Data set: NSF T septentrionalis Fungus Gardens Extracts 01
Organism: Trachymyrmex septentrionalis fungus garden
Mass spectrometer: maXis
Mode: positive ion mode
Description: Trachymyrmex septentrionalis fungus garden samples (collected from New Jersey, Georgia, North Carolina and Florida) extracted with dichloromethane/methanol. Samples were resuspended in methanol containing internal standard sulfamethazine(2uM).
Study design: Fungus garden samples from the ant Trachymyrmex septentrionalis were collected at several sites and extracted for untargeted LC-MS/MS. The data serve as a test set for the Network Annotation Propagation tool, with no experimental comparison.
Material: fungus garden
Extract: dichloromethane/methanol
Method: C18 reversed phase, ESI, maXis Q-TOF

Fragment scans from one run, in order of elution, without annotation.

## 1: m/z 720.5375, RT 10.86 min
Strong at m/z 608.4179, 720.5410.
Medium at m/z 496.2946, 577.5173.
Weak at m/z 299.0540, 399.2797, 497.5294, 577.5924, 578.5283, 583.4577, 603.5492, 604.5400, 609.4192, 610.4100, 625.5046, 701.4901, 717.4296, 718.4457.

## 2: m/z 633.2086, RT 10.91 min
Strong at m/z 354.0987, 466.2220.
Medium at m/z 340.0785, 396.1440, 410.1660, 467.2218, 633.2167.
Weak at m/z 187.1139, 243.1743, 260.1607, 317.1950, 355.0994, 397.1453, 411.1614, 412.1689, 468.2141, 522.3660, 631.5814.

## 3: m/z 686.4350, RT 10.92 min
Strong at m/z 239.0549, 669.4082.
Medium at m/z 240.0596, 280.2647, 543.2654, 557.2814, 565.3461, 577.3740, 591.3659, 592.3696, 670.4101.
Weak at m/z 221.0495, 241.0685, 327.0753, 479.2347, 480.2324, 566.3500, 578.3713.

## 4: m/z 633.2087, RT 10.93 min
Strong at m/z 354.0992, 396.1516, 410.1550, 466.2232, 467.2274.
Medium at m/z 187.1128, 211.0973, 229.1640, 243.1702, 246.1474, 248.1360, 283.2701, 340.0858, 355.1054, 397.1716, 468.2235, 631.4803, 633.2092.

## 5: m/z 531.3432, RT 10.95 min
Strong at m/z 404.2443, 432.2392.
Medium at m/z 405.2431, 433.2381, 434.2396.
Weak at m/z 191.0999, 216.1761, 261.1740, 365.3530, 366.3148, 367.3734, 372.2865, 403.2798, 406.2376, 433.2900, 436.2238, 513.4965, 528.5488.

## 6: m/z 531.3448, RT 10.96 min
Strong at m/z 404.2465, 432.2368.
Medium at m/z 433.2476, 434.2363.
Weak at m/z 167.9946, 233.1877, 262.1122, 267.1634, 270.0533, 279.0888, 281.2696, 313.1764, 319.1396, 343.2741, 364.3585, 405.2411, 493.3969, 529.1636.

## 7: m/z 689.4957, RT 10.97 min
Strong at m/z 689.4917.
Medium at m/z 241.0720, 242.0740, 280.2625, 565.3411, 566.3511, 579.3895, 669.4069, 670.4055, 687.5681.
Weak at m/z 195.0649, 197.0806, 223.0589, 465.2201, 543.2606, 591.3605, 592.3594, 671.4092.

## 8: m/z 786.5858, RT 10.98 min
Strong at m/z 786.5849.
Medium at m/z 195.0016, 784.5743.
Weak at m/z 257.0555, 271.0936, 281.1022, 336.1465, 360.8492, 463.2829, 544.3284, 589.5245, 669.4362, 674.4481, 675.4645, 720.4703, 734.4213, 782.5360, 783.5566.

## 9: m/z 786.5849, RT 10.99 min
Strong at m/z 786.5856.
Medium at m/z 195.0037, 784.5770.
Weak at m/z 184.0782, 281.1067, 310.2330, 337.1441, 370.2297, 416.8663, 589.5166, 612.4966, 672.4508, 674.4426, 674.4907, 764.5210, 782.5604, 783.5411, 784.1769.

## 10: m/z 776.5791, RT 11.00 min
Strong at m/z 197.0808, 589.5178, 603.5308.
Medium at m/z 195.0085, 205.0871, 223.0654, 244.1353, 299.0645, 355.0768, 356.0771, 416.0303, 590.5209, 604.5368, 617.5452, 639.5362, 774.5546, 774.5932, 776.5867.

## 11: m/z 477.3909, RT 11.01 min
Strong at m/z 477.3882.
Medium at m/z 248.0899, 319.0423, 474.4702.
Weak at m/z 167.9955, 169.0318, 249.1848, 251.0928, 268.1106, 281.2591, 299.0581, 304.3139, 328.1895, 373.3697, 401.4102, 418.2168, 474.4101, 475.4240.

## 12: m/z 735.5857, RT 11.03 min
Strong at m/z 391.2616.
Medium at m/z 392.2632, 409.2720, 521.3908, 591.5345, 651.5242, 735.5956.
Weak at m/z 257.2263, 279.1372, 363.2614, 410.2721, 493.3989, 522.3910, 563.5021, 565.5273, 592.5300, 624.4771, 697.4540.

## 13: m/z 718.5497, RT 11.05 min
Strong at m/z 215.0445, 271.1138.
Medium at m/z 181.0582, 191.1484, 213.0424, 227.2006, 254.2882, 265.2468, 309.0872, 310.0959, 365.1479, 437.2015, 556.4802, 575.5126, 576.5012, 605.5527, 716.5545.
Weak at m/z 603.5473.

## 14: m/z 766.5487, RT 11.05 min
Strong at m/z 577.5214.
Medium at m/z 195.0029, 278.1376, 319.1105, 368.2041, 424.2923, 480.3309, 575.5128, 576.5062, 578.5193, 582.4693, 591.5203, 604.5516, 614.2722, 680.4388, 709.5388, 710.5576, 723.4952.

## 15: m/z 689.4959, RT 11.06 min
Strong at m/z 689.4960.
Medium at m/z 241.0722, 577.3715, 687.5652.
Weak at m/z 197.0771, 223.0585, 242.0763, 280.2639, 297.1266, 377.3127, 577.5161, 578.3774, 579.3835, 591.3701, 671.4119, 686.4587, 686.6063, 687.6252.

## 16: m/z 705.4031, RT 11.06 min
Strong at m/z 705.4036.
Medium at m/z 561.4848, 562.4934.
Weak at m/z 191.1476, 271.1132, 299.0627, 308.2951, 322.1871, 355.0741, 356.0741, 477.3973, 563.4983, 589.5106, 590.5203, 684.4396, 685.4309, 686.5214, 703.3870.

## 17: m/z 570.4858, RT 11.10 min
Strong at m/z 570.4847.
Weak at m/z 178.0813, 194.0841, 215.0462, 231.0411, 231.0819, 238.0754, 283.2385, 296.9578, 299.0590, 309.2669, 347.1366, 471.3596, 486.3608, 487.3277, 487.3666, 500.4935, 526.4760.

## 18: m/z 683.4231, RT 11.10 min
Strong at m/z 221.0444, 239.0563, 453.2175, 479.2347, 557.2742, 683.4202.
Medium at m/z 241.0714, 327.0837, 353.0934, 385.3330, 454.2166, 551.3271, 558.2824, 579.3518, 580.3686, 585.4733, 605.3798, 680.6149.

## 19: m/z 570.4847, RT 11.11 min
Strong at m/z 570.4837.
Weak at m/z 280.2603, 294.2851, 299.0573, 302.2470, 323.2555, 331.8313, 335.3062, 343.1229, 455.3430, 471.3466, 480.4234, 481.4180, 489.2654, 514.4336, 525.4879, 537.4809, 539.4261.

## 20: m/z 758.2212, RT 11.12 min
Strong at m/z 299.0614, 355.0671, 359.0273.
Medium at m/z 195.0027, 225.0438, 239.0936, 281.0497, 300.0621, 301.0636, 341.0143, 344.9713, 361.0284, 415.0318, 416.0403, 429.0863, 617.5511.
Weak at m/z 360.0219, 430.0918.

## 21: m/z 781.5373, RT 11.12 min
Strong at m/z 781.5361.
Medium at m/z 195.0032.
Weak at m/z 197.0832, 203.1343, 218.0635, 244.1303, 290.1460, 336.1426, 589.5076, 590.5321, 591.5240, 611.4926, 625.5239, 639.5301, 640.5317, 723.5134, 738.4958, 779.5111.

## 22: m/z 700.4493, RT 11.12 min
Strong at m/z 683.4205.
Medium at m/z 557.2778, 558.2902, 561.4854, 579.3582, 605.3707, 684.4244.
Weak at m/z 327.0758, 353.0941, 431.1373, 453.2206, 479.2332, 535.4764, 536.4837, 557.4473, 562.4929, 606.3781, 685.4237.

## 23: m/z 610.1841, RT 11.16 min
Strong at m/z 285.0089, 355.0698.
Medium at m/z 239.0945, 266.9975, 286.0084, 299.0632, 356.0703, 357.0681, 400.9808, 418.9914.
Weak at m/z 221.0858, 225.0420, 281.0523, 287.0065, 300.0677, 301.0604, 401.9853, 415.0346.

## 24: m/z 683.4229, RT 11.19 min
Strong at m/z 353.0933, 453.2202, 479.2304, 557.2791, 579.3574, 605.3735, 683.4171.
Medium at m/z 327.0762, 354.0989, 431.1423, 432.1453, 454.2214, 480.2382, 560.2440, 585.4871, 606.3865.
Weak at m/z 455.2278, 558.2798.

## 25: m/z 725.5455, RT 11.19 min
Strong at m/z 561.4865, 583.4680.
Medium at m/z 182.0525, 197.0860, 200.1467, 235.1011, 269.2267, 349.2108, 541.4305, 562.5090, 584.4755, 596.4224, 615.4405, 617.4678, 625.5170, 626.5155, 723.5157, 723.5635.

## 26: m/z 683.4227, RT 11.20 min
Strong at m/z 327.0820, 453.2180, 479.2362, 557.2831, 579.3614, 605.3751, 606.3741, 683.4179.
Medium at m/z 353.0993, 431.1429, 454.2162, 480.2383, 558.2833, 580.3600.
Weak at m/z 225.1372, 386.3055, 563.4918, 585.4836.

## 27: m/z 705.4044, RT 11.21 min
Strong at m/z 705.4036.
Weak at m/z 245.1193, 286.1420, 304.1510, 305.1581, 322.1664, 350.1585, 351.1669, 434.2951, 462.2833, 463.2883, 480.2292, 559.2838, 561.4895, 592.4140, 619.2859, 685.4294, 703.5140.

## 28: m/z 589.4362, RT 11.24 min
Strong at m/z 449.2805, 589.4335.
Medium at m/z 309.1200, 450.2847.
Weak at m/z 169.9925, 179.1019, 189.1645, 231.0758, 303.2279, 319.2743, 343.1667, 393.2113, 460.3610, 468.2951, 529.4880, 543.4052, 586.4973, 587.5490.

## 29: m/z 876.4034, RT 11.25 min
Strong at m/z 266.9149, 873.6420, 874.6415.
Medium at m/z 170.9743, 213.0138, 234.9543, 255.0664, 340.9310, 873.5694.
Weak at m/z 181.0359, 186.9408, 268.9429, 341.9322, 353.0977, 600.4174, 795.5645, 817.7365, 820.5120.

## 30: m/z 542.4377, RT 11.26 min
Strong at m/z 401.2795, 542.4366.
Medium at m/z 261.1242, 345.3361, 402.2784.
Weak at m/z 195.1261, 284.2943, 285.2828, 290.2441, 399.1227, 399.8750, 403.2869, 488.4262, 491.1351, 498.4991, 501.3666, 524.3264, 540.5809.

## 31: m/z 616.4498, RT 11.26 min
Strong at m/z 558.4801.
Medium at m/z 203.1805, 281.1712, 294.1858, 559.4911, 560.5067.
Weak at m/z 207.1173, 282.2757, 283.2719, 309.2737, 347.1677, 413.0129, 505.3432, 559.6723, 572.0877, 596.4260, 613.4666, 614.6245.

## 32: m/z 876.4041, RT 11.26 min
Strong at m/z 873.6358.
Medium at m/z 213.0122, 266.9168, 268.9084, 353.0954, 819.5078, 872.5366, 873.7226, 874.6201.
Weak at m/z 170.9701, 181.0405, 182.0473, 307.2726, 340.9402, 350.2681, 363.1579, 512.1616, 820.5011.

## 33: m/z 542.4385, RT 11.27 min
Strong at m/z 401.2777.
Medium at m/z 261.1193, 402.2808, 542.4429.
Weak at m/z 227.2040, 258.2331, 262.1312, 282.2685, 373.2270, 393.1862, 403.0293, 410.8159, 430.1636, 477.9807, 496.3795, 501.4119, 527.3464, 540.5559.

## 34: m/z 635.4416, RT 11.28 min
Strong at m/z 635.4442.
Weak at m/z 189.1637, 223.1437, 224.0162, 228.1132, 258.2302, 385.1966, 417.2716, 430.2793, 510.2726, 555.3613, 563.3132, 579.3846, 581.3672, 620.4224, 622.4109, 632.5927, 633.6073.

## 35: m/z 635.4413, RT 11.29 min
Strong at m/z 635.4462.
Medium at m/z 243.1377.
Weak at m/z 231.0806, 252.1563, 280.2095, 281.2031, 287.1414, 430.2871, 431.2912, 497.2822, 501.4943, 509.2789, 579.3819, 621.4360, 632.5656, 633.2116, 633.3862, 633.5059.

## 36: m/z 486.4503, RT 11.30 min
Strong at m/z 191.1783, 209.1921, 241.2181.
Medium at m/z 242.2294.
Weak at m/z 192.1800, 192.2104, 229.2162, 310.8146, 331.1661, 411.8197, 429.2966, 470.4317, 484.3908.

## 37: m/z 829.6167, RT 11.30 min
Strong at m/z 829.6168.
Weak at m/z 217.1217, 241.0705, 307.2670, 308.2830, 493.2434, 500.2198, 592.5465, 661.3809, 698.4373, 706.5073, 748.5685, 763.5084, 767.5767, 772.4996, 774.8761, 785.3047, 827.4768.

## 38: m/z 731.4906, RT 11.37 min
Strong at m/z 686.4349, 687.4373.
Medium at m/z 551.3325, 552.3271, 591.5343, 607.3846, 663.4508, 688.4445.
Weak at m/z 271.1109, 366.2839, 589.5298, 607.7895, 664.4608, 665.4636, 687.5206, 701.9084, 704.3486, 728.5095.

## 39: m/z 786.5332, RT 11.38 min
Strong at m/z 551.3279, 607.3931.
Medium at m/z 195.0012, 495.2619, 552.3359, 553.3383, 589.5255, 608.3948, 663.4545.
Weak at m/z 196.0106, 375.1703, 439.2029, 495.9316, 496.2694, 551.2504, 664.4593, 727.6550, 763.5207.

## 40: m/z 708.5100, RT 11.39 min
Strong at m/z 551.3265, 552.3289, 607.3861.
Medium at m/z 431.2188, 432.2249, 495.2662, 496.2633, 553.3312, 571.4918, 608.3954, 609.3943, 612.5004, 663.4419, 664.4550, 687.4501, 705.4000, 706.4050.
Weak at m/z 688.4292.

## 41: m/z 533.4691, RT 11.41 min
Strong at m/z 282.2839.
Medium at m/z 530.4713.
Weak at m/z 213.0037, 249.1823, 267.2839, 299.0659, 299.3067, 312.3232, 387.4078, 420.7047, 425.4631, 492.4076, 493.2181, 531.3469, 531.3940.

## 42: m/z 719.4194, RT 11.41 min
Strong at m/z 719.4257.
Medium at m/z 495.2650, 551.3286, 607.3879.
Weak at m/z 347.2352, 496.2606, 551.3807, 575.5087, 583.4797, 601.4976, 620.4889, 663.4578, 698.4399, 699.4466, 699.4834, 706.5300, 717.5276, 717.5730.

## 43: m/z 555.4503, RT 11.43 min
Strong at m/z 415.2889, 555.4529.
Medium at m/z 402.2844, 553.2571.
Weak at m/z 169.9934, 224.0684, 268.0102, 269.9772, 287.0031, 355.0574, 357.0659, 401.2805, 417.2912, 497.1803, 499.1663, 511.3546, 553.4683, 553.5353.

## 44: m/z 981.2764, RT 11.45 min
Strong at m/z 299.0606, 355.0654, 429.0938.
Medium at m/z 225.0468, 226.0423, 239.0905, 240.0947, 281.0473, 295.1081, 341.0203, 356.0714, 359.0344, 360.0258, 415.0339, 430.0904, 503.1052.
Weak at m/z 221.0848, 301.0587.

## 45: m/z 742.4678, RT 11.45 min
Strong at m/z 167.9931, 604.5446.
Medium at m/z 195.0038, 217.0829, 235.0916, 276.0570, 313.2126, 325.2836, 441.2357, 496.2689, 498.9744, 597.4755, 598.5123, 599.4855, 686.4241, 710.5847, 739.5052, 739.6244.

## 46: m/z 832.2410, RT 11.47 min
Strong at m/z 299.0596, 355.0679, 829.6166.
Medium at m/z 239.0958, 285.0079, 341.0154, 356.0723, 359.0295, 415.0352, 830.6177.
Weak at m/z 221.0845, 267.0026, 281.0503, 300.0550, 344.9785, 361.0225, 416.0290, 429.0813.

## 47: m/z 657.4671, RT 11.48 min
Strong at m/z 589.4792.
Medium at m/z 215.0487, 271.1076, 590.4832.
Weak at m/z 177.0432, 187.0147, 218.0732, 241.0696, 283.2624, 300.2955, 302.2076, 351.3042, 418.2505, 547.4435, 557.4066, 591.4702, 609.4183, 654.5330.

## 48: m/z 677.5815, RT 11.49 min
Strong at m/z 495.2625, 551.3273, 607.3948.
Medium at m/z 535.4708, 608.3947.
Weak at m/z 359.3102, 377.3045, 395.3253, 400.2254, 439.2056, 496.2646, 536.4836, 552.3275, 615.4858, 616.5032, 658.7213, 663.4608, 675.5599.

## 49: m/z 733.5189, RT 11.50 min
Strong at m/z 733.5174.
Medium at m/z 307.2635, 592.5311, 615.4941, 616.5020.
Weak at m/z 206.1788, 239.2409, 256.0649, 283.3029, 435.1984, 479.2339, 525.5296, 568.5349, 591.5308, 607.3741, 617.5021, 731.4606, 731.5288.

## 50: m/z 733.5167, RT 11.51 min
Strong at m/z 733.5173.
Medium at m/z 591.5294, 615.4949, 616.5015.
Weak at m/z 269.1560, 413.2055, 415.2246, 456.2415, 478.2374, 480.2385, 591.5640, 592.5224, 617.4927, 674.4270, 691.4319, 695.5209, 697.5293, 731.4806.

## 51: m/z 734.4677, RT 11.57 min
Strong at m/z 734.4680.
Medium at m/z 597.4818.
Weak at m/z 198.0799, 221.0927, 307.2610, 323.2318, 413.2073, 415.2297, 435.1850, 447.2988, 478.2295, 480.2518, 575.5037, 591.5406, 592.5458, 615.5041, 650.4334, 732.4341.

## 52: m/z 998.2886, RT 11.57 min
Strong at m/z 355.0697.
Medium at m/z 299.0589, 356.0674, 357.0721, 359.0322, 360.0331, 371.1021, 429.0860.
Weak at m/z 223.0618, 281.0547, 300.0624, 373.0688, 373.0995, 374.0732, 416.0420, 430.0883, 431.0910, 445.1151.

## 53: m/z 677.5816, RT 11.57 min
Strong at m/z 495.2688, 535.4712, 551.3246.
Medium at m/z 377.3148, 378.3017, 397.3406, 496.2686, 536.4883, 537.3037, 552.3312, 607.3940, 663.4484.
Weak at m/z 275.1495, 397.1554, 397.3865, 400.2228, 413.3265, 623.6221.

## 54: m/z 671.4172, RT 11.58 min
Strong at m/z 671.4167.
Medium at m/z 615.4793.
Weak at m/z 223.0640, 241.0551, 292.2055, 299.1982, 316.2435, 351.3092, 352.3050, 369.3068, 372.1579, 433.3290, 433.4059, 589.5143, 611.4744, 651.4431, 655.5185, 668.5832.

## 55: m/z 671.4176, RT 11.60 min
Strong at m/z 671.4196.
Medium at m/z 615.4890, 668.5673.
Weak at m/z 221.1588, 264.2634, 271.9817, 279.1664, 369.2805, 372.3304, 551.5052, 559.4635, 611.4652, 616.5001, 644.2532, 651.4467, 667.5710, 667.7628, 669.6254.

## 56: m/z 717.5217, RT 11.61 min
Strong at m/z 575.5060.
Medium at m/z 237.2230, 576.5026.
Weak at m/z 173.1375, 295.2864, 339.2881, 478.2354, 550.4886, 551.4910, 572.4763, 577.4968, 577.5302, 589.4778, 671.4460, 672.4533, 714.4922, 714.6428, 715.5583.

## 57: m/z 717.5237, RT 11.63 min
Strong at m/z 575.5045, 576.5006.
Medium at m/z 551.4955, 572.4677, 577.5048.
Weak at m/z 280.2613, 397.2467, 433.2444, 478.2234, 573.4876, 578.5115, 590.4808, 603.5575, 671.4437, 677.4238, 714.5026, 714.6063, 715.6949.

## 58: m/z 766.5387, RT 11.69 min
Strong at m/z 625.5117, 763.5955, 764.5327, 766.5455.
Medium at m/z 243.0358, 302.1678, 327.2268, 360.2205, 504.4081, 577.5272, 578.5217, 626.5351, 709.4488, 710.5627, 723.4847, 762.5911, 763.5305, 764.5806.

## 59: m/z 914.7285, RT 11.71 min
Strong at m/z 307.2646, 309.2812, 310.2791.
Medium at m/z 308.2681.
Weak at m/z 227.0346, 242.0961, 299.0554, 336.2050, 349.1297, 356.0733, 391.2794, 418.0397, 418.9977, 497.4353, 554.0175, 639.1106, 648.4159, 746.4490.

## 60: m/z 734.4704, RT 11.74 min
Strong at m/z 734.4666.
Weak at m/z 185.9946, 413.2077, 435.1920, 478.2418, 479.2308, 481.2451, 575.4929, 591.5391, 592.5364, 597.4878, 615.4915, 691.4345, 692.4553, 695.4665, 706.3044, 732.4650, 732.6514.
